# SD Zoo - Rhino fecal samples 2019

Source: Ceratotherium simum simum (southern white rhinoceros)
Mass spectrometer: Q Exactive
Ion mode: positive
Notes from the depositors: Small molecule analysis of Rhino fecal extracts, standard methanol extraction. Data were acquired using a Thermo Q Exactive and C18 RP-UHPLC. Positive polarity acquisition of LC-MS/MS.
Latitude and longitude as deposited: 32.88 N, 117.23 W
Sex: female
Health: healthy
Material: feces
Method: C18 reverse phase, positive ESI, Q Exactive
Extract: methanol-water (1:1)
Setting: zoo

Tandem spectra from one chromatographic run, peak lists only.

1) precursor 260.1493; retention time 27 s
strong (>30%): 84.0810 86.0966 130.0863 144.1020 243.0793 260.1525
medium (5-30%): 101.0599 112.0758 126.0914 146.0926

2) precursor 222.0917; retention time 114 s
strong (>30%): 222.0917
medium (5-30%): 58.0656 73.0431 102.0913

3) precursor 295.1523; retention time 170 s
strong (>30%): 277.0865 295.1520
medium (5-30%): 66.8955 84.0810 89.0174 123.0430 127.1220 267.1018 274.9187 274.9555

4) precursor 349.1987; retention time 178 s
strong (>30%): 349.1994
medium (5-30%): 84.0810 187.0307 331.1884
weak (<5%): 59.0862 225.2405

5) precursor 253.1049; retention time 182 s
strong (>30%): 253.1059
medium (5-30%): 79.0297 206.1544 207.0655 234.1489

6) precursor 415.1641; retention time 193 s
strong (>30%): 245.0699 263.0805 415.1640
medium (5-30%): 227.0592 246.0729
weak (<5%): 171.0326 189.0435 209.0478 264.0835 268.0861

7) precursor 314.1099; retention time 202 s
strong (>30%): 249.0912 267.1018 295.0968 296.1001
medium (5-30%): 221.0963 225.0912 250.0945 253.0862 268.1052 277.0861

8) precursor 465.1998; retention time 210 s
strong (>30%): 465.1991
medium (5-30%): 110.0713 156.0765
weak (<5%): 54.0857 95.9020 122.0899

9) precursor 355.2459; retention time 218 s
strong (>30%): 355.2460
medium (5-30%): 90.0011 123.0417 206.8194

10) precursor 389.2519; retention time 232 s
strong (>30%): 389.2502
medium (5-30%): 63.9098 152.0337 223.1296 366.0089

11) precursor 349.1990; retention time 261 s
strong (>30%): 349.1991
medium (5-30%): 130.0652
weak (<5%): 331.1879

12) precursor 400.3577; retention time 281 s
strong (>30%): 400.3574
medium (5-30%): 103.9107 123.0418 137.0568 162.1898 171.9095 197.0791 222.8269 223.0039 246.1461

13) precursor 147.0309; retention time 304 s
strong (>30%): 124.0150
medium (5-30%): 122.0196 123.9645 142.0257
weak (<5%): 91.0544 97.0076 119.0494 119.0855 130.0289 147.0309

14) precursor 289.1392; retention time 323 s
strong (>30%): 90.9768 289.1392
medium (5-30%): 220.9347
weak (<5%): 50.9961

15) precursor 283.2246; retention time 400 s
strong (>30%): 283.2244
medium (5-30%): 81.0703 85.1103 95.0856 97.0652 123.0419 209.0786
weak (<5%): 78.0054

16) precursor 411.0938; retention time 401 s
strong (>30%): 411.0938
medium (5-30%): 82.9320 89.0947 135.0647 149.0961 237.1111 369.2972
weak (<5%): 123.0422

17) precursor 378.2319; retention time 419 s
strong (>30%): 355.2160 373.2274
medium (5-30%): 52.0761 58.0573 70.8776 179.9687 191.0190 330.1723 337.2054 356.2180

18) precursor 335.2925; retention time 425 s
strong (>30%): 335.2921
medium (5-30%): 109.1011 131.9751 277.0467 277.1422

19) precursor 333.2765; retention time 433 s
strong (>30%): 333.2766
weak (<5%): 192.2471 274.1529

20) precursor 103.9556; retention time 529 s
strong (>30%): 62.9296
medium (5-30%): 58.0657
weak (<5%): 60.0814

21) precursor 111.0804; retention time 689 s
strong (>30%): 111.0806
medium (5-30%): 55.0547 69.0453 70.0652 83.0604 91.0542 93.0703

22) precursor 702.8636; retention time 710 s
strong (>30%): 90.9767 158.9643 226.9516
medium (5-30%): 362.9275
weak (<5%): 195.8698 247.8638 291.3114 294.9395 487.8821 546.1888
